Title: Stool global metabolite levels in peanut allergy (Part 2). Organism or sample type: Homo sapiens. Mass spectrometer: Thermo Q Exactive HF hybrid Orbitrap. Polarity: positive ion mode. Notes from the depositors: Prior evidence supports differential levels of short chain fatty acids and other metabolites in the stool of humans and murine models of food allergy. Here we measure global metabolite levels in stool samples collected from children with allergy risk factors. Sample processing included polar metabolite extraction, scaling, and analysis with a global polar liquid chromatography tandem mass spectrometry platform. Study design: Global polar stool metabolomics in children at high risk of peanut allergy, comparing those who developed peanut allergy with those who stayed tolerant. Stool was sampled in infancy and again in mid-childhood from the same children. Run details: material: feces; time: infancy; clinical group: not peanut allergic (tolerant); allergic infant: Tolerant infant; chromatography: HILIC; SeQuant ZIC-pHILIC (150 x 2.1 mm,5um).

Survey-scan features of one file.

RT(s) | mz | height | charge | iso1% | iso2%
470 | 171.1131 | 4.1e5 | - | - | -
470 | 187.1072 | 3.7e5 | - | - | -
470 | 248.0946 | 2.8e5 | - | - | -
470 | 207.0595 | 2.4e5 | - | - | -
470 | 230.0435 | 2.2e5 | - | - | -
470 | 142.0500 | 2.0e5 | - | - | -
470 | 207.0581 | 2.0e5 | - | - | -
470 | 146.9808 | 1.8e5 | - | - | -
470 | 479.1851 | 1.6e5 | - | - | -
470 | 209.0636 | 1.4e5 | - | - | -
470 | 168.0903 | 1.4e5 | - | - | -
470 | 150.1108 | 1.4e5 | - | - | -
470 | 155.0458 | 1.4e5 | - | - | -
470 | 141.1266 | 1.2e5 | - | - | -
470 | 282.0988 | 1.2e5 | - | - | -
470 | 211.1069 | 1.2e5 | - | - | -
470 | 245.1483 | 1.2e5 | - | - | -
470 | 199.0826 | 1.1e5 | - | - | -
470 | 260.1485 | 1.1e5 | - | - | -
470 | 159.0633 | 1.0e5 | - | - | -
470 | 186.1133 | 9.7e4 | - | - | -
470 | 215.1016 | 9.2e4 | - | - | -
470 | 199.0838 | 9.0e4 | - | - | -
472 | 123.0115 | 5.7e5 | - | - | -
472 | 163.0797 | 4.0e5 | - | - | -
472 | 291.0714 | 3.6e5 | 1 | 14 | -
472 | 152.0571 | 1.7e5 | - | - | -
472 | 868.5038 | 1.6e5 | - | - | -
472 | 102.0921 | 1.5e5 | - | - | -
472 | 267.1072 | 1.5e5 | - | - | -
472 | 188.0926 | 1.4e5 | - | - | -
472 | 122.0717 | 1.0e5 | - | - | -
472 | 299.1220 | 1.0e5 | - | - | -
472 | 177.0953 | 8.9e4 | - | - | -
472 | 174.0765 | 8.7e4 | - | - | -
472 | 282.1020 | 8.7e4 | - | - | -
473 | 114.0919 | 5.8e5 | - | - | -
473 | 118.0626 | 3.4e5 | - | - | -
473 | 256.1403 | 2.9e5 | - | - | -
473 | 112.0723 | 2.4e5 | - | - | -
473 | 162.0556 | 2.2e5 | - | - | -
473 | 187.0572 | 2.2e5 | - | - | -
473 | 228.0854 | 2.0e5 | - | - | -
473 | 139.0179 | 1.6e5 | - | - | -
473 | 479.1902 | 1.2e5 | - | - | -
473 | 81.0535 | 1.1e5 | - | - | -
473 | 101.0603 | 1.0e5 | - | - | -
473 | 182.1029 | 9.1e4 | - | - | -
474 | 171.1134 | 3.9e5 | - | - | -
474 | 187.0586 | 2.6e5 | - | - | -
474 | 184.0580 | 2.4e5 | - | - | -
474 | 339.1537 | 2.0e5 | - | - | -
474 | 146.9808 | 1.8e5 | - | - | -
474 | 228.0833 | 1.8e5 | - | - | -
474 | 284.1256 | 1.5e5 | - | - | -
474 | 204.0857 | 1.4e5 | - | - | -
474 | 329.1437 | 1.4e5 | - | - | -
474 | 178.0895 | 1.4e5 | - | - | -
474 | 164.0919 | 1.3e5 | - | - | -
474 | 258.1445 | 1.0e5 | - | - | -
474 | 299.1255 | 9.3e4 | - | - | -
476 | 147.0656 | 6.6e5 | - | - | -
476 | 205.1257 | 5.5e5 | - | - | -
476 | 253.1306 | 5.5e5 | 1 | 10 | -
476 | 154.0500 | 4.3e5 | - | - | -
476 | 291.0684 | 4.0e5 | - | - | -
476 | 174.0962 | 1.9e5 | - | - | -
476 | 367.1483 | 1.5e5 | - | - | -
476 | 443.2690 | 1.3e5 | - | - | -
476 | 204.0874 | 1.3e5 | - | - | -
476 | 190.0899 | 1.2e5 | - | - | -
476 | 322.1378 | 1.2e5 | - | - | -
476 | 180.1600 | 1.1e5 | - | - | -
476 | 77.9437 | 1.0e5 | - | - | -
476 | 184.0971 | 9.6e4 | - | - | -
477 | 120.0657 | 3.3e5 | - | - | -
477 | 74.0608 | 3.0e5 | - | - | -
477 | 184.0643 | 3.0e5 | - | - | -
477 | 162.1132 | 2.2e5 | - | - | -
477 | 95.0610 | 1.8e5 | - | - | -
477 | 284.1224 | 1.7e5 | - | - | -
477 | 337.1950 | 1.7e5 | - | - | -
477 | 113.0483 | 1.5e5 | - | - | -
477 | 86.1115 | 1.4e5 | - | - | -
477 | 211.1085 | 1.3e5 | - | - | -
479 | 118.3924 | 5.6e5 | - | - | -
479 | 118.0399 | 5.3e5 | - | - | -
479 | 253.1281 | 4.7e5 | 1 | 12 | -
479 | 320.1797 | 2.9e5 | - | - | -
479 | 132.1174 | 2.1e5 | - | - | -
479 | 245.0743 | 1.6e5 | - | - | -
479 | 208.1172 | 1.5e5 | - | - | -
479 | 159.0767 | 1.3e5 | - | - | -
481 | 117.7822 | 6.7e5 | 3 | 24 | -
481 | 154.0503 | 5.2e5 | - | - | -
481 | 319.1931 | 2.4e5 | - | - | -
481 | 131.0707 | 2.3e5 | - | - | -
481 | 245.0768 | 2.1e5 | - | - | -
481 | 113.0479 | 1.8e5 | - | - | -
481 | 190.1067 | 1.8e5 | - | - | -
